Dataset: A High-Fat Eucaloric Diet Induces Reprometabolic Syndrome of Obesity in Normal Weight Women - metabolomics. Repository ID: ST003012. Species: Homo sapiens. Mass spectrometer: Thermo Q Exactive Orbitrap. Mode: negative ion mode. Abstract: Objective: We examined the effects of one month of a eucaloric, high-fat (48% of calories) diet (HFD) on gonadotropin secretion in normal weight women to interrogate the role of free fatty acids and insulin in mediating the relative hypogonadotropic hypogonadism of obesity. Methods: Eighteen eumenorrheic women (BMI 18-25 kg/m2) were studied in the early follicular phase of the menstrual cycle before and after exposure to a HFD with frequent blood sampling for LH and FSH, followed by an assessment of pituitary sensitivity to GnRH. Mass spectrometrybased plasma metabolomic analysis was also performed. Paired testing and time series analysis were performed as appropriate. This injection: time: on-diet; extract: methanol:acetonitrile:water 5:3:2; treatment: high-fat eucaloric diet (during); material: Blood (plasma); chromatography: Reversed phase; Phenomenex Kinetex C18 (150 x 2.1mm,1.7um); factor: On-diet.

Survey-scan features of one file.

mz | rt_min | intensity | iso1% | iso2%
94.979 | 0.06 | 1.9e6 | - | -
116.927 | 0.10 | 9.6e6 | - | -
94.979 | 0.10 | 3.6e6 | - | -
94.979 | 0.12 | 3.2e6 | - | -
94.979 | 0.14 | 3.5e6 | - | -
114.933 | 0.17 | 4.5e5 | - | -
94.979 | 0.19 | 2.6e6 | - | -
116.927 | 0.21 | 9.2e6 | - | -
94.979 | 0.21 | 4.4e6 | - | -
86.023 | 0.21 | 5.5e5 | - | -
94.979 | 0.27 | 2.6e6 | - | -
83.024 | 0.27 | 1.7e6 | - | -
94.979 | 0.40 | 3.0e6 | - | -
94.979 | 0.42 | 3.1e6 | - | -
348.001 | 0.47 | 3.6e7 | - | -
173.496 | 0.47 | 2.0e7 | - | -
171.498 | 0.47 | 1.1e7 | 2 | -
344.006 | 0.47 | 8.3e6 | 6 | -
696.012 | 0.47 | 1.1e6 | - | -
172.000 | 0.47 | 1.0e6 | 18 | -
697.011 | 0.47 | 9.7e5 | 54 | 26
695.014 | 0.47 | 7.1e5 | - | -
342.998 | 0.48 | 1.6e6 | - | -
100.998 | 0.48 | 7.5e5 | - | -
299.008 | 0.48 | 6.1e5 | - | -
347.003 | 0.48 | 4.1e7 | - | -
348.998 | 0.48 | 1.5e7 | 12 | 14
677.041 | 0.48 | 1.3e6 | - | -
678.041 | 0.48 | 1.1e6 | - | -
338.017 | 0.48 | 1.1e6 | 29 | -
260.011 | 0.48 | 9.9e5 | - | -
679.038 | 0.48 | 8.8e5 | 33 | -
513.021 | 0.48 | 6.6e5 | 63 | -
512.022 | 0.48 | 5.4e5 | 85 | -
172.997 | 0.49 | 6.6e7 | 2 | 6
302.006 | 0.49 | 1.9e6 | 6 | 35
494.049 | 0.49 | 1.8e6 | 15 | 11
503.036 | 0.49 | 1.4e6 | 58 | -
668.055 | 0.49 | 5.3e5 | 54 | -
494.551 | 0.49 | 5.3e5 | 49 | -
329.532 | 0.49 | 2.3e6 | - | -
659.069 | 0.49 | 2.2e6 | 33 | -
123.543 | 0.49 | 8.6e5 | - | -
164.011 | 0.50 | 5.2e8 | 11 | -
329.031 | 0.50 | 6.0e7 | 9 | 1
173.995 | 0.50 | 2.5e7 | 11 | -
166.007 | 0.50 | 1.2e7 | 10 | -
173.499 | 0.50 | 5.1e6 | 25 | -
114.055 | 0.50 | 3.2e6 | 8 | -
175.993 | 0.50 | 1.3e6 | - | -
86.023 | 0.50 | 1.3e6 | - | -
168.005 | 0.50 | 1.1e6 | - | -
116.034 | 0.50 | 1.0e6 | - | -
291.084 | 0.50 | 2.5e8 | 11 | 2
145.037 | 0.50 | 6.5e7 | 2 | -
123.042 | 0.50 | 2.0e7 | 1 | -
261.073 | 0.50 | 7.8e6 | 11 | -
145.539 | 0.50 | 7.2e6 | - | -
143.081 | 0.50 | 4.8e6 | 7 | -
165.009 | 0.50 | 3.6e6 | 20 | -
233.078 | 0.50 | 3.5e6 | 14 | -
158.105 | 0.50 | 3.4e6 | 11 | -
164.509 | 0.50 | 3.4e6 | - | -
621.122 | 0.50 | 2.7e6 | 22 | 6
289.068 | 0.50 | 2.5e6 | 11 | 67
284.033 | 0.50 | 2.5e6 | 11 | -
258.016 | 0.50 | 2.4e6 | - | -
201.088 | 0.50 | 2.4e6 | 10 | -
187.072 | 0.50 | 2.4e6 | - | -
319.008 | 0.50 | 1.9e6 | 12 | 34
123.544 | 0.50 | 1.8e6 | - | -
272.065 | 0.50 | 1.7e6 | - | -
353.011 | 0.50 | 1.6e6 | 12 | -
176.001 | 0.50 | 1.3e6 | - | -
333.024 | 0.50 | 1.1e6 | 12 | -
352.997 | 0.50 | 9.1e5 | - | -
639.094 | 0.50 | 7.2e5 | - | -
351.998 | 0.50 | 6.9e5 | - | -
72.771 | 0.50 | 6.6e5 | - | -
183.516 | 0.50 | 5.6e5 | - | -
289.996 | 0.50 | 5.4e5 | - | -
245.078 | 0.50 | 5.3e5 | - | -
486.061 | 0.50 | 4.8e5 | 38 | -
171.000 | 0.50 | 4.7e5 | - | -
951.159 | 0.50 | 4.6e5 | 35 | -
330.095 | 0.50 | 4.5e5 | - | -
389.051 | 0.51 | 6.7e6 | 11 | 4
202.095 | 0.51 | 1.3e6 | - | -
158.045 | 0.51 | 1.1e6 | - | -
583.175 | 0.51 | 9.6e5 | 32 | -
100.039 | 0.51 | 5.7e5 | - | -
637.089 | 0.51 | 4.5e5 | - | -
96.959 | 0.51 | 1.7e7 | - | -
96.968 | 0.51 | 2.8e6 | - | -
112.936 | 0.51 | 1.8e6 | - | -
101.047 | 0.51 | 7.6e5 | - | -
160.024 | 0.51 | 5.5e5 | - | -
268.055 | 0.51 | 4.4e5 | - | -
156.022 | 0.52 | 4.9e7 | 15 | -
313.053 | 0.52 | 2.0e7 | 18 | 14
157.021 | 0.52 | 6.7e6 | 14 | -
98.954 | 0.52 | 8.4e5 | - | -
105.018 | 0.52 | 6.0e5 | - | -
605.144 | 0.52 | 5.6e5 | - | -
111.007 | 0.52 | 5.4e5 | - | -
173.008 | 0.52 | 5.4e5 | - | -
191.019 | 0.53 | 1.6e7 | 5 | 1
215.067 | 0.53 | 8.6e6 | 9 | -
636.086 | 0.53 | 1.6e6 | - | -
643.090 | 0.53 | 1.1e6 | 41 | 18
87.007 | 0.53 | 1.1e6 | - | -
247.094 | 0.53 | 8.5e5 | - | -
672.063 | 0.53 | 8.4e5 | 30 | 35
426.997 | 0.53 | 7.7e5 | - | -
185.056 | 0.53 | 5.4e5 | - | -
117.018 | 0.53 | 4.7e5 | - | -
116.927 | 0.54 | 2.6e6 | - | -
342.999 | 0.54 | 7.9e5 | - | -
87.971 | 0.54 | 6.6e5 | - | -
133.013 | 0.54 | 5.8e5 | - | -
427.009 | 0.55 | 1.5e6 | 13 | -
140.975 | 0.55 | 1.2e6 | - | -
144.869 | 0.55 | 1.2e6 | - | -
146.866 | 0.55 | 1.2e6 | - | -
130.956 | 0.55 | 8.5e5 | - | -
80.973 | 0.55 | 6.7e5 | - | -
351.012 | 0.55 | 5.0e5 | - | -
674.033 | 0.55 | 4.5e5 | 33 | -
203.067 | 0.55 | 1.7e6 | - | -
142.972 | 0.55 | 1.6e6 | - | -
70.945 | 0.55 | 1.2e6 | - | -
92.927 | 0.55 | 7.1e5 | - | -
477.950 | 0.55 | 6.2e5 | 13 | 29
365.005 | 0.55 | 4.8e5 | 14 | 28
343.995 | 0.56 | 1.6e8 | 12 | 2
96.968 | 0.56 | 1.2e7 | - | -
379.972 | 0.56 | 1.2e7 | 11 | 30
342.000 | 0.56 | 1.0e7 | 9 | -
132.029 | 0.56 | 6.6e6 | 4 | -
132.945 | 0.56 | 3.5e6 | - | -
146.045 | 0.56 | 2.0e6 | 7 | -
359.990 | 0.56 | 1.5e6 | - | -
134.942 | 0.56 | 1.2e6 | - | -
103.014 | 0.56 | 1.1e6 | - | -
78.958 | 0.56 | 1.1e6 | - | -
377.976 | 0.56 | 7.9e5 | - | -
301.983 | 0.56 | 5.7e5 | - | -
199.969 | 0.56 | 5.2e5 | - | -
377.957 | 0.56 | 5.2e5 | - | -
85.999 | 0.56 | 4.5e5 | - | -
72.992 | 0.56 | 4.4e5 | - | -
89.023 | 0.56 | 7.3e6 | - | -
248.979 | 0.56 | 6.3e5 | - | -
80.915 | 0.56 | 4.6e5 | - | -
140.975 | 0.57 | 1.9e6 | - | -
195.976 | 0.57 | 1.9e6 | - | -
70.945 | 0.57 | 1.7e6 | - | -
87.971 | 0.57 | 1.3e6 | - | -
72.942 | 0.57 | 1.1e6 | - | -
89.968 | 0.57 | 8.1e5 | - | -
144.969 | 0.57 | 5.5e5 | - | -
78.917 | 0.57 | 4.4e5 | - | -
128.034 | 0.57 | 2.4e6 | 7 | -
142.972 | 0.57 | 1.8e6 | - | -
197.807 | 0.57 | 1.7e6 | - | -
193.978 | 0.57 | 1.4e6 | - | -
92.927 | 0.57 | 1.4e6 | - | -
160.841 | 0.57 | 1.4e6 | - | -
162.838 | 0.57 | 1.4e6 | 17 | 42
195.810 | 0.57 | 1.3e6 | - | -
135.029 | 0.57 | 1.2e6 | 5 | -
94.924 | 0.57 | 1.0e6 | - | -
199.805 | 0.57 | 9.9e5 | - | -
197.973 | 0.57 | 8.7e5 | - | -
288.998 | 0.57 | 7.0e5 | - | -
172.842 | 0.57 | 6.6e5 | - | -
162.842 | 0.57 | 6.3e5 | - | -
129.018 | 0.57 | 6.2e5 | - | -
147.029 | 0.57 | 5.9e5 | - | -
149.045 | 0.57 | 5.7e5 | - | -
303.980 | 0.57 | 4.9e5 | - | -
87.007 | 0.58 | 5.3e6 | 3 | -
153.868 | 0.58 | 3.0e6 | - | -
183.015 | 0.58 | 2.9e6 | 7 | -
83.024 | 0.58 | 2.6e6 | - | -
155.865 | 0.58 | 2.1e6 | - | -
289.996 | 0.58 | 6.7e5 | 7 | -
174.839 | 0.58 | 5.9e5 | - | -
130.888 | 0.58 | 5.8e5 | 16 | 44
128.891 | 0.58 | 5.3e5 | - | -
195.050 | 0.58 | 4.9e5 | - | -
202.997 | 0.58 | 5.5e5 | - | -
437.931 | 0.58 | 5.3e5 | 15 | 60
89.023 | 0.59 | 8.0e7 | 0 | 1
167.020 | 0.59 | 3.4e7 | 5 | 1
243.968 | 0.59 | 1.8e6 | - | -
335.050 | 0.59 | 1.0e6 | - | -
168.018 | 0.59 | 5.2e5 | - | -
134.893 | 0.59 | 8.9e6 | - | -
103.039 | 0.59 | 3.3e6 | 5 | -
136.890 | 0.59 | 2.9e6 | - | -
90.026 | 0.59 | 2.7e6 | 11 | -
171.946 | 0.59 | 1.2e6 | - | -
98.023 | 0.59 | 1.1e6 | 4 | -
135.894 | 0.59 | 1.1e6 | 6 | 36
75.007 | 0.59 | 9.1e5 | - | -
72.992 | 0.59 | 8.5e5 | - | -
68.013 | 0.59 | 8.2e5 | - | -
141.016 | 0.59 | 8.0e5 | - | -
113.034 | 0.59 | 7.6e5 | - | -
157.061 | 0.59 | 7.2e5 | 6 | -
115.050 | 0.59 | 6.5e5 | - | -
224.979 | 0.59 | 4.8e5 | - | -
132.899 | 0.59 | 4.5e5 | - | -
197.031 | 0.60 | 9.6e6 | 6 | -
117.054 | 0.60 | 5.4e6 | 5 | -
115.039 | 0.60 | 5.0e6 | 5 | -
83.024 | 0.60 | 4.1e6 | 3 | -
94.979 | 0.60 | 2.5e6 | - | -
175.072 | 0.60 | 1.7e6 | 5 | -
171.077 | 0.60 | 1.0e6 | - | -
109.039 | 0.60 | 7.0e5 | 6 | -
168.029 | 0.60 | 4.5e5 | - | -
173.986 | 0.61 | 1.0e6 | - | -
285.990 | 0.61 | 4.2e6 | - | -
239.017 | 0.61 | 1.1e6 | 5 | 7
321.966 | 0.61 | 4.7e5 | - | -
88.039 | 0.62 | 1.5e6 | 10 | -
71.012 | 0.62 | 5.3e5 | - | -
124.006 | 0.63 | 5.7e6 | 2 | 5
131.045 | 0.63 | 3.0e6 | 4 | -
104.034 | 0.63 | 1.9e6 | 3 | -
74.023 | 0.63 | 1.7e6 | 3 | -
145.061 | 0.64 | 3.0e7 | 0 | 1
88.039 | 0.64 | 4.5e6 | 3 | -
118.050 | 0.64 | 3.0e6 | 5 | -
146.064 | 0.64 | 1.6e6 | 12 | 2
432.059 | 0.64 | 6.1e5 | 18 | -
179.055 | 0.64 | 3.4e7 | 6 | 1
129.054 | 0.64 | 1.3e7 | 7 | 1
215.032 | 0.64 | 1.3e7 | 7 | 32
325.126 | 0.64 | 7.4e6 | 12 | 2
119.034 | 0.64 | 5.1e6 | 4 | -
359.120 | 0.64 | 4.9e6 | 12 | 3
225.061 | 0.64 | 4.9e6 | 7 | 6
113.023 | 0.64 | 4.8e6 | 5 | -
161.045 | 0.64 | 4.4e6 | 6 | 1
239.077 | 0.64 | 4.3e6 | 9 | 2
101.023 | 0.64 | 3.9e6 | 4 | -
143.034 | 0.64 | 2.8e6 | 7 | -
268.104 | 0.64 | 1.5e6 | 12 | -
174.088 | 0.64 | 1.4e6 | 9 | -
127.050 | 0.64 | 1.4e6 | 7 | 6
131.034 | 0.64 | 1.2e6 | 6 | -
298.115 | 0.64 | 1.1e6 | 12 | -
177.040 | 0.64 | 1.1e6 | 6 | 20
277.033 | 0.64 | 1.0e6 | 7 | -
149.044 | 0.64 | 9.7e5 | 8 | -
284.099 | 0.64 | 9.6e5 | 10 | -
466.053 | 0.64 | 7.9e5 | 17 | -
311.110 | 0.64 | 7.0e5 | 11 | -
131.081 | 0.64 | 6.1e5 | - | -
309.120 | 0.64 | 5.7e5 | - | -
278.982 | 0.64 | 5.5e5 | - | -
254.088 | 0.64 | 5.0e5 | - | -
85.028 | 0.64 | 5.0e5 | - | -
354.152 | 0.64 | 4.5e5 | 14 | -
83.024 | 0.65 | 2.0e6 | - | -
87.007 | 0.65 | 1.2e6 | - | -
178.050 | 0.65 | 1.1e6 | - | -
188.986 | 0.66 | 2.7e6 | 6 | 4
294.120 | 0.66 | 1.2e6 | - | -
310.126 | 0.66 | 5.0e5 | - | -
367.106 | 0.66 | 4.7e5 | - | -
114.055 | 0.66 | 1.0e7 | 5 | -
163.060 | 0.66 | 3.5e6 | 6 | 3
223.082 | 0.66 | 3.1e6 | 8 | -
209.066 | 0.66 | 1.1e6 | 6 | -
116.070 | 0.67 | 3.5e7 | 5 | -
180.066 | 0.67 | 1.5e7 | 9 | -
112.050 | 0.67 | 6.2e6 | 5 | -
172.991 | 0.67 | 5.5e6 | 8 | -
263.104 | 0.67 | 3.1e6 | - | -
148.043 | 0.67 | 2.3e6 | - | -
286.998 | 0.67 | 2.0e6 | 8 | -
243.062 | 0.67 | 1.8e6 | 11 | -
360.131 | 0.67 | 1.6e6 | 16 | -
296.135 | 0.67 | 1.3e6 | - | -
128.070 | 0.67 | 8.5e5 | - | -
203.001 | 0.67 | 6.1e5 | - | -
146.081 | 0.67 | 5.5e5 | - | -
130.086 | 0.68 | 1.0e7 | 6 | -
154.061 | 0.69 | 2.3e6 | 7 | -
116.927 | 0.70 | 5.1e6 | - | -
94.979 | 0.71 | 3.7e6 | - | -
94.979 | 0.75 | 4.3e6 | - | -
134.893 | 0.75 | 2.2e6 | - | -
194.905 | 0.78 | 1.3e6 | - | -
94.979 | 0.81 | 4.6e6 | - | -
83.024 | 0.83 | 2.1e6 | - | -
116.927 | 0.84 | 8.9e6 | - | -
172.957 | 0.84 | 1.6e6 | - | -
117.927 | 0.84 | 1.0e6 | - | -
94.979 | 0.88 | 3.5e6 | - | -
83.024 | 0.88 | 2.2e6 | - | -
116.927 | 0.93 | 9.2e6 | 0 | -
117.927 | 0.93 | 1.1e6 | - | -
114.933 | 0.93 | 4.7e5 | - | -
83.024 | 0.94 | 2.3e6 | - | -
83.024 | 1.01 | 2.4e6 | - | -
94.979 | 1.05 | 3.6e6 | - | -
116.927 | 1.08 | 8.8e6 | - | -
164.071 | 1.12 | 1.8e6 | 10 | -
83.024 | 1.13 | 2.6e6 | - | -
94.979 | 1.13 | 2.8e6 | - | -
86.023 | 1.22 | 4.8e5 | - | -
116.927 | 1.24 | 9.0e6 | - | -
187.006 | 1.24 | 5.7e6 | 8 | 4
94.979 | 1.24 | 4.2e6 | - | -
83.024 | 1.24 | 2.9e6 | - | -
172.957 | 1.24 | 1.9e6 | - | -
103.014 | 1.24 | 8.1e5 | - | -
140.985 | 1.24 | 6.8e5 | - | -
115.050 | 1.24 | 4.6e5 | - | -
94.979 | 1.30 | 3.1e6 | - | -
83.024 | 1.30 | 1.9e6 | - | -
117.927 | 1.31 | 9.9e5 | - | -
116.927 | 1.34 | 8.9e6 | - | -
114.933 | 1.34 | 4.4e5 | - | -
116.927 | 1.37 | 8.1e6 | - | -
117.927 | 1.37 | 9.5e5 | - | -
134.972 | 1.39 | 5.9e5 | - | -
116.927 | 1.42 | 5.8e6 | - | -
112.984 | 1.42 | 2.1e6 | - | -
162.967 | 1.42 | 1.0e6 | - | -
176.983 | 1.42 | 4.6e5 | - | -
218.950 | 1.43 | 5.2e5 | 3 | -
84.989 | 1.44 | 5.3e5 | - | -
112.984 | 1.46 | 4.6e6 | 2 | -
262.976 | 1.49 | 6.4e5 | 5 | -
344.980 | 1.49 | 5.5e5 | - | -
194.988 | 1.49 | 7.8e5 | 5 | -
83.024 | 1.54 | 2.5e6 | - | -
276.992 | 1.54 | 1.7e6 | 7 | -
358.995 | 1.54 | 1.6e6 | 8 | -
99.005 | 1.54 | 1.0e6 | - | -
440.998 | 1.54 | 1.0e6 | 10 | 2
181.009 | 1.54 | 7.5e5 | 6 | -
523.002 | 1.54 | 7.4e5 | 12 | -
619.020 | 1.54 | 5.9e5 | 21 | -
86.023 | 1.54 | 4.9e5 | - | -
605.005 | 1.54 | 4.9e5 | 15 | 3
426.983 | 1.54 | 4.4e5 | - | -
305.023 | 1.57 | 6.7e6 | 10 | 2
291.008 | 1.57 | 4.4e6 | 8 | 2
387.027 | 1.57 | 4.0e6 | 10 | 3
373.011 | 1.57 | 3.5e6 | 10 | 3
469.030 | 1.57 | 2.0e6 | 13 | -
455.014 | 1.57 | 1.9e6 | 11 | -
537.017 | 1.57 | 1.2e6 | 13 | -
551.033 | 1.57 | 1.0e6 | 16 | 4
633.036 | 1.57 | 4.7e5 | 15 | 6
141.016 | 1.58 | 5.0e7 | 4 | -
223.020 | 1.58 | 5.8e6 | 6 | 1
209.004 | 1.58 | 2.6e6 | 6 | 1
485.004 | 1.58 | 8.4e5 | 14 | 7
552.991 | 1.58 | 6.8e5 | 16 | -
567.007 | 1.58 | 6.4e5 | 15 | 8
634.994 | 1.58 | 4.7e5 | 16 | 11
83.024 | 1.59 | 2.2e6 | - | -
99.005 | 1.61 | 7.6e5 | - | -
141.016 | 1.62 | 4.8e7 | - | -
320.997 | 1.62 | 1.8e6 | - | -
403.000 | 1.62 | 1.3e6 | 10 | 8
470.988 | 1.62 | 8.3e5 | 12 | -
456.972 | 1.62 | 4.8e5 | 10 | -
127.000 | 1.64 | 1.9e7 | - | -
306.982 | 1.64 | 1.5e6 | 7 | 7
388.985 | 1.64 | 1.4e6 | - | -
374.969 | 1.64 | 7.8e5 | 9 | 11
292.966 | 1.64 | 6.6e5 | 7 | -
404.959 | 1.64 | 5.5e5 | 10 | 14
418.975 | 1.64 | 4.5e5 | 11 | 12
83.024 | 1.64 | 2.6e6 | - | -
238.994 | 1.64 | 7.4e5 | 7 | -
156.990 | 1.66 | 5.5e6 | 4 | 7
112.984 | 1.66 | 4.7e6 | - | -
224.978 | 1.66 | 5.3e5 | 6 | 7
322.956 | 1.66 | 4.5e5 | 8 | 15
142.974 | 1.68 | 3.4e6 | 3 | 8
128.958 | 1.68 | 2.7e6 | 2 | 7
239.093 | 1.70 | 5.9e5 | 15 | -
115.050 | 1.71 | 5.8e5 | - | -
113.034 | 1.71 | 5.5e5 | - | -
178.941 | 1.71 | 5.1e5 | - | -
224.062 | 1.73 | 1.4e6 | 21 | -
238.078 | 1.73 | 6.9e5 | - | -
199.007 | 1.73 | 1.2e6 | - | -
239.085 | 1.73 | 1.1e6 | 24 | -
157.086 | 1.73 | 5.0e5 | - | -
